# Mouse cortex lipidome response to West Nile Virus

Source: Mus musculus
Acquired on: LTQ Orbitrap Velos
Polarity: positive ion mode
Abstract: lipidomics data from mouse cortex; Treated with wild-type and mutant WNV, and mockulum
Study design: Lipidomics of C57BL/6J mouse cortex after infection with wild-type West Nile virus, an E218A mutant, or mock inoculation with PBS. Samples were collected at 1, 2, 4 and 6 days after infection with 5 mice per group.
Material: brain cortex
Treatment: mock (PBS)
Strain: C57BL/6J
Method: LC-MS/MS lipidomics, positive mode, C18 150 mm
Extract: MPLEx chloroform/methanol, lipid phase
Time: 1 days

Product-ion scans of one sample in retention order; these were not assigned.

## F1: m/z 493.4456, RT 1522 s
	493.440: 100
	421.694: 17
	448.737: 9
	375.377: 8
	462.282: 6
	276.926: 5
	417.450: 4
	477.268: 4
	439.438: 3
	401.448: 3
	491.276: 3
	283.231: 3
	337.344: 2
	475.522: 2

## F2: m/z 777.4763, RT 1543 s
	696.487: 100
	640.405: 17
	695.739: 15
	759.649: 10
	584.514: 8
	321.032: 8
	679.617: 8
	377.387: 6
	463.292: 5
	506.394: 5
	499.270: 4
	734.609: 4
	437.411: 4
	732.600: 4

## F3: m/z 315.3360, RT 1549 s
	297.194: 100
	270.138: 53
	259.169: 34
	273.312: 32
	269.168: 29
	257.048: 25
	189.221: 18
	298.218: 14
	173.087: 12
	191.104: 12
	218.984: 11
	215.108: 10
	183.169: 8
	136.943: 8

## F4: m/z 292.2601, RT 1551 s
	274.286: 100
	275.224: 33
	264.223: 11
	190.137: 11
	273.267: 11
	218.075: 9
	213.023: 8
	217.216: 7
	194.230: 7
	250.080: 7
	257.172: 5
	173.095: 5
	145.162: 4
	170.198: 4

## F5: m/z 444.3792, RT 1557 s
	399.391: 100
	426.407: 46
	427.346: 38
	381.377: 36
	429.169: 25
	301.131: 16
	176.996: 15
	359.137: 14
	311.726: 8
	384.165: 8
	366.791: 7
	248.194: 5
	347.299: 4
	412.773: 4

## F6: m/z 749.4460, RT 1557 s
	184.073: 100
	301.211: 64
	111.092: 52
	311.234: 35
	341.305: 32
	651.522: 29
	191.143: 27
	650.522: 25
	464.222: 24
	133.085: 22
	465.223: 21
	386.277: 20
	463.221: 20
	124.937: 17

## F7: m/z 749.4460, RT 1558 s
	650.734: 100
	651.602: 68
	740.099: 47
	605.636: 46
	730.720: 38
	731.537: 36
	689.568: 24
	364.370: 19
	385.457: 17
	693.452: 16
	674.278: 16
	606.598: 15
	341.410: 15
	592.106: 15

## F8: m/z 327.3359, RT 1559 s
	98.984: 100
	184.205: 31
	284.006: 25
	228.042: 23
	124.009: 22
	94.016: 21

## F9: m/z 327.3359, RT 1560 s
	251.058: 100
	281.214: 78
	309.282: 68
	267.135: 17
	281.990: 14
	291.008: 14
	175.024: 11
	310.142: 11
	268.189: 10
	211.212: 10
	245.179: 8
	254.160: 7
	223.178: 7
	142.054: 7

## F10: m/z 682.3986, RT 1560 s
	637.341: 100
	581.279: 49
	353.187: 29
	525.217: 7
	297.125: 2
	165.031: 2
	241.062: 1

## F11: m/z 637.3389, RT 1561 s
	353.188: 100
	581.281: 97
	637.342: 89
	525.219: 27
	165.031: 16
	297.125: 14
	241.062: 8
	581.195: 4
	229.099: 3
	239.083: 2
	469.155: 2
	525.150: 2
	393.086: 2
	301.212: 2

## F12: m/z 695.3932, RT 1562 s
	353.187: 100
	581.278: 85
	637.341: 70
	525.215: 27
	165.031: 21
	297.125: 16
	241.061: 5
	117.090: 4
	253.129: 2
	133.086: 2
	147.081: 2
	443.807: 2
	503.167: 2
	118.129: 2

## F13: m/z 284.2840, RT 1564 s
	266.227: 100
	267.241: 86
	248.200: 55
	249.204: 44
	247.231: 6
	265.205: 4
	199.124: 3
	227.266: 3
	171.135: 3
	150.098: 3
	185.225: 3
	192.200: 3
	164.141: 3
	200.211: 3

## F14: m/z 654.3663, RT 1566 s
	595.846: 100
	636.398: 95
	567.411: 71
	425.253: 69
	341.221: 68
	593.370: 66
	385.356: 57
	598.403: 52
	609.166: 51
	505.328: 48
	258.964: 47
	386.177: 46
	621.596: 46
	398.253: 41

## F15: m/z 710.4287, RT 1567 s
	637.340: 100
	581.277: 44
	353.187: 20
	710.430: 12
	525.217: 5
	297.123: 1
	499.985: 1
	422.804: 1
	520.366: 1
	99.992: 1
	241.060: 1
	478.699: 1

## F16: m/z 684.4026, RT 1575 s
	639.347: 100
	583.285: 39
	582.282: 14
	354.190: 14
	638.344: 12
	355.193: 11
	353.187: 9
	543.404: 6
	359.028: 5
	527.223: 4
	355.070: 3
	526.219: 3
	341.018: 2
	149.045: 2

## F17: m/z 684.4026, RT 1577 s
	639.438: 100
	638.427: 14
	429.125: 11
	543.441: 11
	355.120: 2
	628.451: 1
	666.474: 1

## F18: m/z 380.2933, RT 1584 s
	268.164: 100
	324.242: 60
	362.346: 4
	212.190: 4
	363.288: 3
	268.956: 2
	335.309: 2
	295.003: 1

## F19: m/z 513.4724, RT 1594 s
	230.114: 100
	377.342: 11
	495.316: 10
	455.492: 8
	468.243: 7
	496.454: 6
	437.479: 5
	339.270: 2
	342.357: 2
	457.218: 2
	411.655: 2
	428.519: 2
	399.342: 1
	255.129: 1

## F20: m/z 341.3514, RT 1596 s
	269.252: 100
	267.219: 89
	253.269: 61
	281.189: 48
	263.182: 43
	285.309: 40
	305.285: 26
	109.141: 24
	324.381: 24
	278.022: 23
	137.088: 23
	212.075: 22
	201.147: 22
	221.261: 20

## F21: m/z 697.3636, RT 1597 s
	637.304: 100
	577.518: 66
	599.500: 61
	120.966: 18
	638.306: 13
	115.076: 5
	652.365: 5
	467.713: 4
	268.191: 3
	480.202: 3
	517.884: 3
	361.072: 3
	340.000: 3
	310.812: 3

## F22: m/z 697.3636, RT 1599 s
	599.577: 100
	637.357: 21
	577.370: 14
	679.436: 7
	639.395: 6
	682.975: 5
	661.458: 4
	615.699: 4
	557.965: 4
	574.578: 3
	641.303: 3
	287.336: 3
	314.107: 2
	668.314: 2

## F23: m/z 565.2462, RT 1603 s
	509.281: 100
	335.211: 22
	453.086: 11
	279.147: 10
	271.327: 10
	547.449: 9
	215.105: 7
	507.340: 6
	241.241: 4
	392.390: 4
	546.661: 3
	377.247: 3
	449.540: 2
	223.066: 2

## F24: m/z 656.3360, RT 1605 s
	638.609: 100
	613.514: 96
	639.544: 83
	572.601: 48
	196.176: 44
	570.724: 41
	214.189: 36
	535.546: 36
	213.091: 35
	371.910: 34
	423.395: 29
	390.218: 29
	486.298: 28
	159.175: 23

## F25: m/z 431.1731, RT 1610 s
	98.984: 100
	431.174: 65
	161.036: 45
	208.953: 37
	179.046: 27
	210.950: 17
	225.007: 11
	375.112: 8
	243.018: 7
	320.919: 6
	319.049: 4
	147.117: 3
	318.922: 3
	361.025: 2

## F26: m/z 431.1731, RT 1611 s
	320.883: 100
	318.940: 56
	375.113: 29
	161.000: 20
	208.890: 10
	225.015: 9
	413.239: 8
	311.295: 8
	211.005: 7
	343.045: 5
	321.966: 5
	179.062: 4
	414.421: 3
	320.041: 3

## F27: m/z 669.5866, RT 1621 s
	611.535: 100
	407.200: 58
	609.592: 49
	571.615: 40
	463.225: 36
	613.446: 36
	298.311: 27
	584.305: 26
	227.125: 21
	614.509: 16
	652.380: 15
	625.340: 14
	517.387: 14
	586.846: 13

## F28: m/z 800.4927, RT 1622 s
	782.587: 100
	741.424: 33
	659.594: 31
	713.414: 27
	562.434: 25
	656.660: 20
	742.628: 18
	695.473: 17
	644.554: 17
	573.535: 15
	764.558: 14
	543.827: 14
	641.692: 13
	654.963: 12

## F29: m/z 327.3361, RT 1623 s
	98.984: 100
	95.085: 79
	271.262: 53
	109.101: 48

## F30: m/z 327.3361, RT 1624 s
	250.980: 100
	281.262: 100
	253.251: 32
	271.224: 28
	309.229: 19
	310.312: 18
	97.113: 17
	175.018: 14
	263.304: 13
	267.070: 11
	177.123: 10
	109.048: 9
	95.061: 9
	299.182: 7

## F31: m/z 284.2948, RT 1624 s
	266.232: 100
	267.224: 63
	248.226: 49
	249.225: 32
	247.195: 4
	199.135: 4
	265.235: 3
	178.179: 3
	213.241: 3
	227.286: 3
	164.057: 2
	185.217: 2
	171.209: 2
	192.232: 2

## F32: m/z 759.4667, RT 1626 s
	524.306: 100
	630.196: 88
	468.199: 32
	219.052: 19
	686.397: 19
	741.499: 10
	742.442: 10
	217.054: 8
	605.694: 7
	574.215: 5
	685.602: 5
	523.643: 5
	281.065: 4
	504.160: 3

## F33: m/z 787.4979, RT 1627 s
	769.512: 100
	770.664: 89
	549.444: 31
	689.524: 22
	239.093: 20
	367.077: 16
	548.649: 16
	744.634: 15
	671.798: 14
	574.350: 13
	503.214: 13
	524.376: 13
	457.504: 11
	312.351: 11

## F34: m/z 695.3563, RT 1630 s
	637.458: 100
	551.571: 74
	597.729: 67
	651.382: 48
	676.551: 34
	559.413: 32
	650.347: 28
	652.391: 28
	572.369: 27
	677.540: 26
	552.513: 25
	649.453: 22
	553.594: 19
	507.433: 18

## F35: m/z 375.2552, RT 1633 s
	358.247: 100
	375.251: 48
	292.194: 47
	206.030: 29
	170.130: 13
	357.288: 4
	359.338: 4
	319.096: 4
	263.113: 1
	204.134: 1
	339.385: 1
	323.121: 1

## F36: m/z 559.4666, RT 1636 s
	541.333: 100
	496.358: 93
	501.397: 83
	514.385: 81
	542.390: 50
	474.256: 40
	281.267: 27
	499.242: 26
	550.394: 25
	515.238: 24
	342.250: 24
	527.348: 23
	426.217: 23
	253.113: 20

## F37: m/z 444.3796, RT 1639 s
	399.456: 100
	426.515: 88
	381.391: 44
	427.486: 26
	370.291: 26
	306.169: 20
	360.140: 17
	358.965: 17
	318.318: 17
	238.125: 15
	388.247: 14
	130.010: 14
	387.215: 13
	336.278: 13

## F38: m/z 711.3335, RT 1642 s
	612.621: 100
	693.367: 71
	699.907: 57
	613.623: 40
	702.324: 39
	591.774: 32
	652.948: 29
	667.457: 23
	638.605: 22
	309.293: 21
	582.319: 20
	614.530: 20
	692.472: 18
	611.330: 18

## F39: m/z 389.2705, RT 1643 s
	372.219: 100
	389.275: 55
	306.150: 46
	206.079: 25
	170.050: 12
	184.145: 3
	186.236: 3
	250.206: 3
	371.211: 2
	306.996: 1

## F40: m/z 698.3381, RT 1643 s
	598.222: 100
	542.159: 75
	654.284: 33
	541.156: 30
	597.219: 23
	409.062: 18
	329.096: 16
	330.100: 15
	410.067: 14
	99.026: 14
	486.097: 8
	273.032: 5
	485.094: 5
	352.999: 5

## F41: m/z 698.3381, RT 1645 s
	654.331: 100
	600.543: 15
	653.472: 10
	681.534: 6
	601.649: 6
	643.422: 3
	579.532: 3
	656.479: 2
	655.521: 2
	598.031: 2
	558.656: 2
	627.658: 1
	527.441: 1
	563.346: 1

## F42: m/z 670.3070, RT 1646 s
	573.602: 100
	612.695: 93
	551.586: 49
	572.634: 48
	586.257: 45
	654.566: 45
	367.176: 35
	283.123: 27
	499.569: 23
	627.560: 22
	639.466: 22
	515.413: 22
	611.436: 21
	643.670: 21

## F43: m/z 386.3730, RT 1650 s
	368.368: 100
	369.246: 62
	341.267: 52
	304.347: 22
	260.260: 15
	350.364: 11
	323.133: 10
	359.388: 9
	220.163: 9
	329.312: 9
	326.298: 8
	273.168: 8
	330.228: 8
	344.347: 7

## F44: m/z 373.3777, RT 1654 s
	357.137: 100
	187.096: 29
	111.044: 10
	340.173: 10
	128.953: 9
	95.085: 6
	169.084: 6
	132.833: 5
	341.196: 5
	113.073: 4
	157.862: 4
	325.106: 4
	335.117: 4

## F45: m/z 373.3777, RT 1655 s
	355.290: 100
	357.160: 91
	356.275: 29
	329.269: 28
	187.029: 23
	328.350: 22
	283.242: 18
	309.689: 15
	247.269: 15
	313.316: 15
	261.235: 13
	310.359: 12
	231.293: 11
	337.277: 11

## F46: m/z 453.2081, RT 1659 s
	408.113: 100
	325.248: 24
	435.441: 13
	411.153: 9
	436.378: 6
	434.700: 5
	379.264: 5
	312.316: 4
	239.226: 4
	393.215: 3
	417.913: 3
	267.118: 3
	172.027: 3
	327.320: 2

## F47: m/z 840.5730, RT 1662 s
	655.656: 100
	822.529: 58
	699.620: 27
	781.551: 22
	742.758: 22
	633.769: 21
	753.163: 18
	207.983: 12
	753.801: 12
	650.283: 11
	755.497: 10
	823.524: 6
	797.477: 6
	804.584: 5

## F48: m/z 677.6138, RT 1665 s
	592.429: 100
	659.584: 88
	617.906: 31
	668.259: 29
	441.321: 26
	409.203: 25
	372.346: 22
	373.314: 19
	385.017: 18
	556.197: 17
	567.564: 15
	558.486: 15
	210.990: 13
	449.035: 11

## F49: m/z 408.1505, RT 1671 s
	312.207: 100
	374.166: 93
	278.256: 62
	342.235: 56
	310.227: 30
	389.439: 18
	340.284: 16
	293.210: 14
	363.271: 11
	391.403: 9
	341.367: 9
	347.363: 6
	308.311: 6
	376.384: 5

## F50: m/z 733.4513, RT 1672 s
	184.073: 100
	191.142: 35
	318.145: 8
	185.077: 7
	213.895: 7
	601.269: 7
	656.157: 7
	556.151: 6
	246.126: 6
	138.924: 6
	686.672: 6
	361.385: 6
	392.027: 6
	105.069: 6

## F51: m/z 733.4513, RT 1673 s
	635.469: 100
	715.824: 68
	698.529: 67
	716.498: 62
	184.023: 58
	440.405: 32
	670.474: 31
	545.392: 28
	697.421: 22
	714.654: 21
	639.485: 21
	604.455: 20
	277.156: 19
	673.219: 18

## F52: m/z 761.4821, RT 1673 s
	191.142: 100
	184.073: 64
	151.075: 33
	207.137: 29
	135.080: 11
	185.076: 6
	149.096: 5
	452.216: 3
	163.148: 3
	189.127: 2
	179.142: 2
	165.091: 2
	125.000: 2
	555.262: 1

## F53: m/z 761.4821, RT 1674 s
	716.499: 100
	698.505: 72
	660.338: 11
	548.378: 7
	207.091: 7
	184.032: 6
	410.177: 6
	642.408: 5
	604.362: 3
	743.564: 2
	697.512: 2
	508.315: 2
	547.619: 2
	715.164: 2

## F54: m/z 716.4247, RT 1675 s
	410.156: 100
	207.037: 69
	660.336: 46
	548.272: 46
	604.366: 26
	547.648: 22
	191.146: 8
	508.392: 8
	285.173: 8
	466.234: 5
	151.023: 5
	698.421: 4
	452.268: 4
	189.094: 4

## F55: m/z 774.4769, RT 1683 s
	756.553: 100
	633.656: 48
	711.604: 29
	676.749: 27
	184.109: 26
	631.769: 15
	568.241: 14
	385.452: 14
	685.279: 13
	651.698: 11
	687.208: 10
	589.760: 10
	196.110: 10
	757.451: 10

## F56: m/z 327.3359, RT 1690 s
	250.999: 100
	281.240: 62
	309.214: 45
	268.286: 19
	267.179: 12
	285.290: 10
	174.925: 10
	185.156: 9
	269.193: 9
	283.177: 8
	265.187: 8
	271.158: 7
	292.311: 6
	199.173: 6

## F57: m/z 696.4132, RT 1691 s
	651.356: 100
	595.293: 26
	353.187: 12
	117.091: 1
	696.411: 1

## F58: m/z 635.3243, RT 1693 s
	219.174: 100
	163.111: 77
	467.137: 55
	523.200: 36
	279.114: 33
	361.095: 31
	223.051: 26
	271.205: 25
	215.143: 18
	297.124: 10
	305.033: 9
	411.074: 9
	159.080: 8
	241.194: 8

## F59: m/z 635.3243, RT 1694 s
	579.267: 100
	523.236: 24
	241.124: 12
	219.112: 9
	271.218: 7
	467.267: 5
	580.084: 3
	335.097: 2
	575.500: 2
	215.112: 2
	617.391: 1
	203.059: 1
	626.604: 1
	417.330: 1

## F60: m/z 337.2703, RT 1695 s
	319.388: 100
	309.324: 72
	281.222: 66
	307.333: 41
	277.219: 26
	320.377: 25
	301.160: 22
	249.138: 13
	123.119: 11
	235.193: 11
	241.159: 11
	263.980: 10
	143.125: 9
	264.763: 8

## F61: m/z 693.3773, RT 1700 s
	557.214: 100
	608.280: 82
	675.541: 75
	648.750: 74
	569.821: 69
	389.409: 68
	570.552: 65
	552.475: 54
	550.296: 53
	395.372: 46
	330.286: 43
	637.235: 43
	604.642: 39
	650.651: 39

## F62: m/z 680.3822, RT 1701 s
	219.174: 100
	523.200: 60
	467.137: 51
	163.111: 46
	361.096: 21
	279.114: 20
	579.263: 17
	271.205: 13
	223.051: 13
	215.144: 8
	335.177: 6
	241.194: 5
	297.125: 5
	635.328: 5

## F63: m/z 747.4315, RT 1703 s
	463.219: 100
	184.073: 64
	649.514: 61
	465.233: 39
	124.937: 30
	142.948: 23
	464.220: 22
	627.538: 19
	506.194: 17
	341.305: 15
	400.150: 15
	120.966: 11
	219.176: 11
	662.242: 8

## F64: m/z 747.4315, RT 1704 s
	649.707: 100
	729.579: 15
	603.645: 12
	463.348: 10
	728.692: 7
	605.652: 6
	562.333: 5
	730.442: 5
	618.471: 4
	687.439: 4
	604.765: 4
	702.694: 4
	662.421: 4
	648.583: 3

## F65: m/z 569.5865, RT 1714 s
	285.298: 100
	284.294: 61
	286.301: 58
	312.076: 6
	199.975: 5
	213.074: 5
	98.072: 5
	92.965: 4

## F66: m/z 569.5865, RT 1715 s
	285.250: 100
	284.253: 54
	286.261: 53

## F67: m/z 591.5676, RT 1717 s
	573.518: 100
	307.282: 63
	308.287: 50
	574.520: 33
	306.291: 20
	506.250: 18
	582.820: 14
	531.479: 11
	493.242: 11
	506.949: 10
	451.431: 10
	505.543: 8
	450.426: 8
	418.420: 8

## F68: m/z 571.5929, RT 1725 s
	571.589: 100
	553.362: 17
	485.950: 14
	511.273: 11
	314.291: 8
	514.414: 8
	497.489: 8
	558.339: 8
	466.378: 8
	554.564: 7
	312.367: 7
	228.835: 6
	484.207: 6
	494.276: 6

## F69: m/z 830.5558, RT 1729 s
	812.613: 100
	830.555: 38
	183.985: 16
	496.373: 12
	794.571: 12
	634.533: 4
	362.250: 4
	478.296: 3
	650.566: 2
	771.583: 2
	743.496: 2
	689.577: 2
	592.352: 2
	732.664: 1

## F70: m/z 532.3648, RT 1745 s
	375.171: 100
	319.109: 22
	431.233: 16
	489.292: 11
	213.124: 7
	369.336: 7
	191.142: 5
	128.953: 3
	471.279: 3
	166.897: 2
	173.806: 2
	283.794: 2
	457.523: 2
	401.169: 2

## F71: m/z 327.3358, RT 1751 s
	98.984: 100
	174.992: 36
	327.340: 16
	164.920: 15
	111.117: 8
	215.067: 7
	184.891: 6
	285.155: 6
	233.035: 6
	138.885: 6
	254.063: 6
	146.934: 6
	307.263: 5
	131.896: 5

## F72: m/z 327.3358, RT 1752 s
	250.997: 100
	309.251: 32
	267.077: 14
	174.969: 13
	281.349: 13
	253.203: 9
	245.144: 8
	282.244: 7
	310.296: 5
	265.161: 4
	239.226: 4
	270.141: 3
	271.192: 3
	209.181: 3

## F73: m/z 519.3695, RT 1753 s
	362.187: 100
	418.250: 42
	306.125: 12
	474.313: 6

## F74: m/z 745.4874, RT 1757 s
	700.402: 100
	644.391: 87
	191.098: 54
	554.363: 36
	555.300: 36
	588.287: 32
	532.170: 25
	410.154: 19
	508.308: 9
	647.618: 7
	642.755: 4
	530.680: 3
	701.083: 3
	269.177: 2

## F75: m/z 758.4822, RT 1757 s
	184.073: 100
	255.231: 49
	227.200: 49
	299.061: 31
	359.027: 19
	281.049: 18
	149.044: 18
	221.083: 13
	415.033: 12
	396.315: 9
	133.086: 9
	418.971: 8
	360.864: 6
	380.696: 6

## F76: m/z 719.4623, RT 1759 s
	191.143: 100
	192.146: 71
	719.459: 31
	193.149: 19
	135.080: 13
	621.483: 6
	149.096: 5
	136.083: 4
	463.221: 4
	150.099: 3
	163.148: 3
	164.151: 3
	437.201: 2
	184.073: 2

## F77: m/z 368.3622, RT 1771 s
	350.392: 100
	351.276: 47
	336.390: 25
	323.247: 20
	333.380: 15
	305.258: 15
	327.116: 14
	340.297: 10
	294.207: 8
	326.145: 6
	282.968: 5
	310.162: 5
	228.088: 4
	256.271: 4

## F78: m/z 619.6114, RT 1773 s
	310.237: 100
	184.045: 20
	559.680: 14
	602.557: 11
	563.116: 10
	545.304: 10
	513.739: 8
	305.194: 8
	385.377: 8
	604.366: 7
	563.914: 7
	576.022: 7
	583.174: 7
	598.480: 6

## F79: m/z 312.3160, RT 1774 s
	295.254: 100
	277.245: 50
	312.313: 15
	294.288: 8
	276.273: 6
	275.293: 4
	242.272: 3
	185.185: 3
	256.201: 2
	227.238: 2
	228.195: 2
	241.256: 2
	171.149: 2
	200.223: 2

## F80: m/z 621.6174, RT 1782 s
	565.285: 100
	536.827: 85
	603.542: 73
	561.153: 50
	263.233: 47
	427.337: 37
	475.548: 31
	532.722: 29
	604.502: 28
	613.015: 27
	576.980: 27
	587.447: 25
	527.637: 25
	495.203: 25

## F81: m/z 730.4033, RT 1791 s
	712.531: 100
	674.460: 95
	632.090: 76
	702.601: 62
	524.337: 56
	685.376: 43
	392.413: 42
	663.655: 24
	496.248: 20
	667.397: 19
	545.484: 19
	540.174: 19
	686.355: 19
	609.628: 18

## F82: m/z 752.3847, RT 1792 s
	752.387: 100
	562.251: 47
	173.153: 10
	563.254: 10
	530.263: 8
	695.314: 6
	213.125: 5
	117.091: 5
	184.074: 4
	219.171: 3
	361.272: 3
	709.359: 3
	289.110: 3
	191.142: 2

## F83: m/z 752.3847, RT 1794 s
	530.234: 100
	562.298: 89
	695.439: 45
	654.658: 39
	653.663: 36
	743.331: 32
	708.069: 23
	392.367: 23
	364.289: 18
	572.420: 16
	219.114: 16
	665.221: 16
	733.596: 15
	631.495: 15

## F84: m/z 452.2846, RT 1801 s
	407.328: 100
	392.455: 27
	406.473: 14
	367.130: 12
	435.361: 11
	390.026: 8
	389.350: 7
	255.301: 6
	286.060: 6
	417.502: 6
	393.313: 5
	423.320: 5
	242.196: 5
	411.324: 5

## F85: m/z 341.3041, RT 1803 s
	341.309: 100
	285.277: 49
	267.238: 27
	97.103: 11
	95.081: 10
	123.070: 10
	109.068: 10
	111.096: 9
	249.225: 8
	137.058: 8
	81.099: 7
	151.089: 3
	125.112: 3
	165.156: 3

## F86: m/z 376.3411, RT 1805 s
	376.338: 100
	291.033: 11
	253.264: 6
	341.141: 5
	293.143: 4
	178.187: 4
	330.285: 3
	288.051: 3
	326.354: 3
	102.035: 3
	316.311: 3
	246.990: 3
	321.219: 3
	320.035: 3

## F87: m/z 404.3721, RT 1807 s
	330.245: 100
	137.018: 31
	329.242: 15
	404.377: 6
	369.313: 3
	387.263: 3
	128.954: 3
	138.021: 3
	140.107: 2
	387.323: 2
	206.075: 2
	321.213: 2
	389.856: 1
	104.992: 1

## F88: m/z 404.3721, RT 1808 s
	330.210: 100
	387.397: 20
	329.366: 17
	136.960: 16
	386.208: 4
	341.179: 4
	369.297: 3
	138.064: 2
	135.045: 2
	358.318: 2
	362.265: 2
	219.975: 2
	285.234: 1
	164.891: 1

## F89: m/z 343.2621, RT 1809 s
	311.198: 100
	293.202: 26
	269.206: 16
	287.224: 13
	283.232: 11
	286.337: 9
	215.172: 7
	221.112: 6
	268.264: 5
	201.104: 5
	301.196: 5
	261.215: 5
	241.216: 5
	227.174: 5

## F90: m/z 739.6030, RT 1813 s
	599.631: 100
	722.533: 92
	723.461: 86
	399.328: 51
	695.518: 49
	697.650: 44
	619.700: 43
	416.414: 42
	655.340: 40
	175.041: 40
	708.795: 36
	636.651: 35
	718.016: 34
	729.069: 34

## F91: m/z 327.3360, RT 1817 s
	309.299: 100
	250.986: 56
	239.236: 12
	242.020: 10
	258.233: 9
	251.940: 7
	97.117: 6
	187.028: 5
	99.115: 5
	255.249: 4
	196.227: 2
